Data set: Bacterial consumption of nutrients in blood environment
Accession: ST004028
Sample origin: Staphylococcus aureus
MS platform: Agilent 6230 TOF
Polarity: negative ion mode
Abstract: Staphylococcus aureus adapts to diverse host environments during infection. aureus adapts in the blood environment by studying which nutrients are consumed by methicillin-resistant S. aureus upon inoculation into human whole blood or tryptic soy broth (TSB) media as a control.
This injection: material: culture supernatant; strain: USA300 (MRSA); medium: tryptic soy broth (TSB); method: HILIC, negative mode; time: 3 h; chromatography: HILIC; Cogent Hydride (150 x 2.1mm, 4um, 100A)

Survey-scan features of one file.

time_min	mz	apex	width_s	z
4.17	401.159	1.3e4	18	-
4.17	788.368	1.2e4	15	-
4.17	735.449	1.2e4	57	-
4.17	459.316	1.1e4	42	-
4.17	311.161	1.1e4	60	-
4.17	393.154	1.0e4	12	-
4.17	119.946	9.8e3	31	-
4.17	320.053	8.5e3	25	-
4.17	244.038	8.2e3	10	-
4.17	238.930	6.6e3	28	-
4.19	488.231	3.1e4	26	-
4.19	392.178	2.5e4	34	-
4.19	261.085	1.6e4	7	-
4.19	225.016	1.6e4	9	-
4.19	586.288	1.5e4	31	-
4.19	318.112	1.4e4	47	-
4.19	402.216	1.3e4	24	-
4.19	220.070	1.1e4	48	-
4.19	600.530	8.9e3	39	-
4.20	93.007	4.5e4	79	-
4.20	116.927	2.9e4	72	-
4.20	383.156	1.3e4	20	-
4.20	435.117	1.1e4	7	-
4.20	459.227	1.0e4	7	-
4.20	173.054	8.6e3	12	-
4.20	472.277	8.0e3	32	-
4.20	347.131	7.8e3	9	-
4.20	968.006	7.6e3	55	-
4.20	460.176	7.0e3	8	-
4.20	432.177	6.8e3	10	-
4.20	111.870	6.7e3	11	-
4.20	192.939	6.7e3	27	-
4.20	240.089	6.4e3	19	-
4.22	571.496	4.4e4	58	-
4.22	449.248	4.0e4	46	-
4.22	448.226	3.9e4	16	-
4.22	276.015	3.7e4	12	-
4.22	130.956	3.4e4	61	-
4.22	437.227	2.7e4	59	-
4.22	296.107	2.7e4	48	-
4.22	230.157	2.6e4	41	-
4.22	263.996	2.3e4	35	-
4.22	285.085	2.0e4	52	-
4.22	446.210	1.9e4	6	-
4.22	409.204	1.9e4	14	-
4.22	209.029	1.8e4	18	-
4.22	416.166	1.7e4	20	-
4.22	391.210	1.7e4	34	-
4.22	481.237	1.4e4	13	-
4.22	511.289	1.3e4	27	-
4.22	351.093	1.3e4	29	-
4.22	275.096	1.3e4	11	-
4.22	139.013	1.2e4	14	-
4.22	300.179	1.2e4	8	-
4.22	441.193	1.1e4	16	-
4.22	164.013	1.1e4	33	-
4.22	269.129	1.0e4	36	-
4.22	534.292	9.9e3	27	-
4.22	182.037	9.6e3	11	-
4.22	202.042	8.8e3	10	-
4.22	264.996	8.1e3	19	-
4.22	512.260	7.2e3	12	-
4.22	332.143	7.2e3	11	-
4.24	408.186	4.2e4	52	-
4.24	485.254	3.1e4	21	-
4.24	482.157	2.5e4	31	-
4.24	442.194	2.4e4	10	-
4.24	540.250	1.9e4	35	-
4.24	417.122	1.8e4	10	-
4.24	317.102	1.3e4	13	-
4.24	166.017	1.1e4	13	-
4.24	601.527	7.7e3	35	-
4.24	211.030	7.4e3	15	-
4.24	863.434	7.1e3	28	-
4.24	431.182	7.0e3	15	-
4.25	538.356	2.4e4	37	1
4.25	812.440	2.1e4	13	1
4.25	208.933	1.8e4	60	-
4.25	299.103	1.6e4	56	-
4.25	395.175	1.4e4	23	-
4.25	486.242	1.3e4	10	-
4.25	427.199	1.2e4	27	-
4.25	547.227	9.7e3	19	-
4.25	560.282	9.0e3	35	-
4.25	542.284	7.0e3	19	-
4.25	548.282	6.9e3	17	-
4.25	458.257	6.8e3	17	-
4.25	321.115	6.8e3	8	-
4.25	592.287	6.7e3	13	-
4.25	556.292	6.7e3	20	-
4.25	174.985	6.3e3	27	-
4.25	504.158	6.1e3	9	-
4.27	325.108	5.2e4	10	-
4.27	112.039	4.9e4	59	-
4.27	444.174	2.8e4	27	-
4.27	200.046	2.6e4	29	-
4.27	286.144	2.0e4	9	-
4.27	164.070	2.0e4	32	-
4.27	417.210	1.4e4	22	-
4.27	405.190	1.3e4	24	-
4.27	422.187	1.3e4	4	-
4.27	450.248	1.2e4	28	-
4.27	443.219	1.2e4	20	-
4.27	439.278	1.2e4	9	-
4.27	476.263	1.1e4	14	-
4.27	624.303	1.0e4	53	-
4.27	491.251	1.0e4	26	-
4.27	594.288	8.4e3	17	-
4.27	300.042	8.4e3	24	-
4.27	588.302	6.8e3	21	-
4.27	736.453	6.4e3	26	-
4.27	313.102	6.4e3	10	-
4.27	677.543	6.1e3	14	-
4.29	508.135	3.3e4	10	-
4.29	302.086	1.4e4	18	-
4.29	65.999	9.0e3	60	-
4.29	530.233	8.4e3	16	-
4.29	466.250	8.3e3	24	-
4.29	375.105	7.2e3	10	-
4.29	445.295	6.9e3	12	-
4.30	243.133	1.7e4	53	-
4.30	711.330	9.4e3	25	-
4.30	508.249	7.3e3	14	-
4.30	510.225	6.4e3	5	-
4.30	559.235	6.2e3	17	-
4.32	324.139	3.1e4	12	-
4.32	831.388	2.4e4	14	1
4.32	301.118	1.9e4	6	-
4.32	585.249	1.1e4	12	-
4.32	497.043	1.1e4	15	-
4.32	263.104	1.1e4	11	-
4.32	483.202	1.0e4	24	-
4.32	695.266	9.8e3	19	-
4.32	439.170	9.1e3	8	-
4.32	515.059	7.3e3	9	-
4.32	746.407	6.8e3	9	-
4.34	716.322	2.4e4	15	1
4.34	767.371	2.0e4	19	-
4.34	649.512	1.4e4	47	-
4.34	589.226	1.2e4	10	-
4.34	507.073	9.8e3	12	-
4.34	503.031	9.6e3	13	-
4.34	611.239	8.6e3	15	-
4.35	439.085	4.0e4	15	-
4.35	571.266	3.0e4	16	-
4.35	435.044	2.9e4	14	1
4.35	572.281	1.1e4	30	-
4.35	180.062	1.0e4	22	-
4.35	749.384	9.8e3	21	-
4.35	580.109	9.1e3	8	-
4.35	202.045	7.2e3	8	-
4.35	204.971	6.6e3	152	-
4.35	594.281	6.5e3	6	-
4.35	505.028	6.3e3	7	-
4.37	579.207	4.8e4	15	-
4.37	445.073	3.8e4	14	1
4.37	602.254	3.2e4	12	-
4.37	178.026	2.7e4	10	-
4.37	523.090	2.1e4	14	-
4.37	256.044	2.0e4	9	-
4.37	531.242	2.0e4	35	1
4.37	142.049	1.9e4	11	-
4.37	513.062	1.8e4	15	-
4.37	522.183	1.6e4	15	-
4.37	361.109	1.6e4	27	-
4.37	580.220	1.6e4	9	-
4.37	895.346	1.3e4	13	1
4.37	303.149	1.2e4	29	-
4.37	506.190	1.2e4	14	-
4.37	575.327	9.9e3	33	-
4.37	180.025	9.1e3	5	-
4.37	534.159	8.1e3	6	-
4.39	330.172	2.5e4	6	-
4.39	459.047	2.1e4	10	-
4.39	374.200	1.7e4	18	-
4.39	682.337	1.5e4	12	-
4.39	635.235	1.4e4	17	-
4.39	306.024	1.3e4	12	-
4.39	700.310	1.1e4	12	-
4.39	210.073	8.6e3	32	-
4.39	591.077	6.3e3	4	-
4.40	208.970	3.0e4	49	-
4.40	456.187	1.6e4	16	-
4.40	255.028	1.4e4	13	-
4.40	478.088	1.2e4	14	-
4.40	670.318	7.6e3	13	-
4.42	289.137	3.9e4	22	-
4.42	587.240	2.0e4	15	1
4.42	273.085	2.0e4	40	-
4.42	331.173	1.6e4	17	-
4.42	319.121	1.5e4	7	-
4.42	268.125	1.5e4	5	-
4.42	628.276	1.5e4	12	-
4.42	577.226	1.4e4	17	-
4.42	340.109	1.4e4	10	-
4.42	248.049	1.1e4	24	-
4.42	607.240	9.3e3	12	-
4.42	466.227	9.2e3	4	-
4.42	768.383	7.7e3	4	-
4.42	515.227	7.4e3	50	-
4.42	650.515	6.1e3	31	-
4.43	475.262	3.1e4	41	-
4.43	230.010	3.0e4	37	1
4.43	428.191	2.8e4	43	-
4.43	219.043	1.8e4	15	-
4.43	642.303	1.8e4	26	-
4.43	557.262	1.6e4	29	-
4.43	472.191	1.6e4	25	-
4.43	311.109	1.1e4	33	-
4.43	543.245	1.0e4	23	-
4.43	430.231	9.7e3	42	-
4.43	662.286	8.3e3	13	-
4.43	589.314	7.9e3	28	-
4.43	506.270	7.5e3	10	-
4.43	558.278	7.3e3	26	-
4.43	643.298	6.8e3	12	-
4.43	598.280	6.7e3	22	-
4.43	542.296	6.4e3	14	-
4.43	606.296	6.2e3	8	-
4.45	488.273	2.4e4	5	-
4.45	574.329	2.4e4	48	-
4.45	294.054	1.6e4	48	-
4.45	371.150	1.4e4	43	-
4.45	318.121	1.1e4	9	-
4.45	635.323	9.4e3	34	-
4.45	672.312	9.2e3	10	-
4.45	419.202	8.9e3	15	-
4.45	564.308	7.2e3	25	-
4.45	515.236	7.2e3	7	-
4.45	536.285	6.8e3	4	-
4.47	554.237	4.3e4	41	-
4.47	481.244	2.1e4	39	-
4.47	390.165	2.0e4	15	-
4.47	314.204	1.7e4	34	-
4.47	291.089	1.0e4	6	-
4.47	346.155	9.2e3	16	-
4.47	468.214	7.8e3	17	-
4.47	536.195	7.6e3	20	-
4.47	166.061	7.3e3	31	-
4.47	332.150	6.5e3	7	-
4.47	600.283	6.4e3	8	-
4.48	442.221	4.3e4	8	-
4.48	349.095	3.4e4	61	-
4.48	604.273	3.2e4	27	-
4.48	467.217	2.2e4	47	-
4.48	287.125	2.0e4	10	-
4.48	443.239	1.9e4	21	-
4.48	436.233	1.8e4	30	-
4.48	596.286	1.7e4	42	1
4.48	511.233	1.6e4	34	-
4.48	513.243	1.6e4	28	-
4.48	478.210	1.6e4	15	-
4.48	278.134	1.4e4	33	-
4.48	717.213	1.4e4	15	-
4.48	476.254	1.3e4	20	-
4.48	605.287	1.2e4	7	-
4.48	280.105	9.5e3	22	-
4.48	496.289	9.1e3	13	-
4.48	438.213	7.9e3	9	-
4.48	316.045	7.4e3	19	-
4.48	588.288	7.2e3	7	-
4.50	455.241	4.1e4	11	1
4.50	479.259	4.0e4	48	1
4.50	235.106	2.6e4	36	-
4.50	500.190	1.4e4	17	-
4.50	441.194	1.3e4	13	-
4.50	231.135	1.2e4	6	-
4.50	656.318	1.2e4	30	-
4.50	226.069	7.5e3	25	-
4.50	625.300	7.0e3	19	-
4.50	502.246	6.8e3	10	-
4.50	739.195	6.8e3	9	-
4.50	730.335	6.4e3	5	-
4.52	417.208	2.0e4	11	-
4.52	453.102	1.7e4	14	-
4.52	449.059	1.7e4	13	-
4.52	537.108	1.5e4	11	-
4.52	521.178	1.4e4	18	-
4.52	585.273	1.4e4	12	-
4.52	749.375	1.3e4	10	-
4.52	555.240	1.2e4	46	-
4.52	256.071	1.0e4	4	-
4.52	461.088	9.4e3	11	-
4.52	686.333	8.0e3	12	-
4.52	556.284	7.4e3	14	-
4.52	494.234	7.3e3	24	-
4.52	508.247	7.1e3	7	-
4.52	732.375	6.7e3	10	-
4.53	459.089	2.3e4	11	-
4.53	273.141	2.2e4	14	-
4.53	390.174	2.1e4	15	-
4.53	426.177	2.1e4	59	-
4.53	298.104	1.9e4	46	-
4.53	593.226	1.7e4	16	-
4.53	369.168	1.7e4	9	-
4.53	866.358	1.6e4	18	1
4.53	383.165	1.6e4	38	-
4.53	477.249	1.5e4	19	-
4.53	216.141	1.1e4	35	-
4.53	473.061	1.1e4	12	-
4.53	621.248	1.0e4	10	-
4.53	432.157	9.6e3	5	-
4.53	176.091	7.2e3	21	-
4.53	564.298	6.5e3	16	-
4.55	499.184	4.7e4	20	-
4.55	348.165	1.7e4	16	-
4.55	272.083	1.3e4	28	-
4.55	451.061	1.2e4	12	-
4.55	413.234	1.2e4	16	-
4.55	423.203	1.1e4	11	-
4.55	527.078	1.0e4	10	-
4.55	618.311	9.5e3	34	-
4.55	236.095	8.2e3	9	-
4.55	494.228	7.9e3	18	-
4.55	503.256	6.6e3	7	-
4.55	566.292	6.1e3	15	-
4.57	910.251	3.3e4	13	1
4.57	384.152	1.8e4	16	-
4.57	290.129	9.1e3	6	-
4.57	569.245	6.0e3	13	-
4.58	888.269	4.9e4	12	1
4.58	455.212	4.9e4	15	-
4.58	358.135	4.7e4	11	-
4.58	357.133	3.5e4	26	-
4.58	932.233	2.5e4	12	1
4.58	434.154	1.9e4	40	-
4.58	781.399	1.5e4	12	1
4.58	443.631	1.4e4	11	-
4.58	713.216	1.4e4	14	-
4.58	696.353	1.3e4	12	-
4.58	531.228	1.2e4	12	-
4.58	954.216	1.2e4	13	-
4.58	598.285	7.9e3	24	-
4.58	750.370	7.8e3	15	-
4.58	611.191	7.6e3	14	-
4.58	798.405	7.3e3	10	-
4.60	691.238	3.1e4	12	-
4.60	287.123	2.1e4	13	-
4.60	407.175	1.7e4	17	-
4.60	459.231	1.2e4	30	-
4.60	692.250	9.6e3	11	-
4.60	307.088	9.2e3	11	-
4.60	130.086	9.2e3	35	-
4.60	299.096	9.0e3	16	-
4.60	775.218	7.6e3	13	-
4.60	486.231	7.5e3	8	-
4.60	543.252	7.2e3	11	-
4.60	588.298	6.5e3	10	-
4.62	398.159	2.1e4	35	-
4.62	320.154	1.5e4	13	-
4.62	549.264	6.1e3	8	-
4.62	512.248	6.0e3	10	-
4.63	381.180	2.8e4	12	-
4.63	758.249	1.6e4	7	-
4.63	662.259	1.4e4	7	-
4.63	331.168	1.1e4	7	-
4.63	439.180	1.1e4	21	-
4.63	341.101	1.1e4	5	-
4.63	753.237	1.1e4	14	-
4.63	406.122	8.8e3	6	-
4.63	312.094	7.9e3	7	-
4.63	597.278	7.0e3	6	-
4.63	514.271	6.8e3	6	-
4.65	412.172	4.7e4	54	-
4.65	304.069	3.6e4	9	-
4.65	303.085	2.7e4	6	-
4.65	335.141	2.0e4	10	-
4.65	413.169	1.3e4	16	-
4.65	449.139	9.4e3	5	-
4.65	197.962	7.9e3	21	-
4.67	371.126	3.8e4	7	-
4.67	140.985	1.6e4	73	-
4.67	306.120	6.9e3	8	-
4.68	442.184	2.2e4	8	-
4.68	311.099	2.1e4	8	-
4.68	490.184	1.9e4	21	-
4.68	372.140	1.5e4	11	-
4.68	404.204	1.5e4	13	-
4.68	258.069	8.9e3	20	-
4.68	683.189	6.8e3	6	-
4.68	226.073	6.1e3	7	-
4.68	482.232	6.0e3	12	-
4.70	186.017	2.3e4	11	-
4.70	505.218	1.3e4	16	-
4.70	313.089	1.2e4	13	-
4.70	439.191	1.2e4	7	-
4.70	150.041	8.6e3	8	-
4.70	589.306	7.1e3	4	-
4.70	188.018	6.7e3	6	-
4.72	703.158	4.7e4	12	1
4.72	632.297	4.5e4	8	-
4.72	415.198	2.1e4	16	-
4.72	365.165	2.1e4	5	-
4.72	725.141	1.8e4	13	1
4.72	258.020	8.8e3	5	-
4.72	184.020	7.7e3	8	-
4.72	845.271	7.5e3	7	-
4.72	1037.994	7.1e3	8	-
4.73	389.124	3.2e4	14	-
4.73	240.098	1.3e4	16	-
